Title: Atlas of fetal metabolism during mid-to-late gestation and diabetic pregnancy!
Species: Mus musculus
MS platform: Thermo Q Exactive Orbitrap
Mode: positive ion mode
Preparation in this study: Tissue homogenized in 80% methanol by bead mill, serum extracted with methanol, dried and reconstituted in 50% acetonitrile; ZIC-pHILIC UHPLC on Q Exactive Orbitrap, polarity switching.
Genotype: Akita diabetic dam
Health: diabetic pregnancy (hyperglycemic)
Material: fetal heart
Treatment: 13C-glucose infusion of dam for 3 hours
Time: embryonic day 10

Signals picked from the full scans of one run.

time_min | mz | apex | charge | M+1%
3.99 | 177.1123 | 1.2e4 | - | -
4.04 | 166.0729 | 1.2e5 | - | -
4.04 | 303.1341 | 5.7e4 | - | -
4.04 | 188.0684 | 5.4e4 | - | -
4.04 | 149.0600 | 4.5e4 | - | -
4.04 | 331.1653 | 4.1e4 | - | -
4.04 | 220.0841 | 3.7e4 | - | -
4.04 | 198.1339 | 3.7e4 | - | -
4.04 | 166.0770 | 3.7e4 | - | -
4.04 | 167.0679 | 3.5e4 | - | -
4.04 | 131.0705 | 3.2e4 | - | -
4.04 | 462.1907 | 3.0e4 | - | -
4.04 | 329.0846 | 2.9e4 | - | -
4.04 | 166.0980 | 2.7e4 | - | -
4.04 | 362.1865 | 2.4e4 | - | -
4.04 | 189.0872 | 2.3e4 | - | -
4.04 | 244.0637 | 2.3e4 | - | -
4.04 | 183.1130 | 1.9e4 | - | -
4.04 | 802.3835 | 1.4e4 | - | -
4.09 | 377.1742 | 2.2e5 | 1 | 18
4.09 | 270.1548 | 1.1e5 | - | -
4.09 | 180.0327 | 1.0e5 | - | -
4.09 | 302.1388 | 9.2e4 | - | -
4.09 | 150.0763 | 8.8e4 | - | -
4.09 | 404.2184 | 5.5e4 | 1 | 32
4.09 | 263.1103 | 5.1e4 | - | -
4.09 | 210.0506 | 5.0e4 | - | -
4.09 | 400.1614 | 4.5e4 | - | -
4.09 | 103.0548 | 4.4e4 | - | -
4.09 | 266.1399 | 3.9e4 | - | -
4.09 | 324.1290 | 3.7e4 | - | -
4.09 | 137.0753 | 3.4e4 | - | -
4.09 | 294.1547 | 3.2e4 | - | -
4.09 | 131.0495 | 3.0e4 | - | -
4.09 | 190.0864 | 2.5e4 | - | -
4.09 | 364.1770 | 2.5e4 | - | -
4.09 | 212.1088 | 2.2e4 | - | -
4.09 | 336.1926 | 2.2e4 | - | -
4.09 | 345.0870 | 2.1e4 | - | -
4.09 | 117.1027 | 2.1e4 | - | -
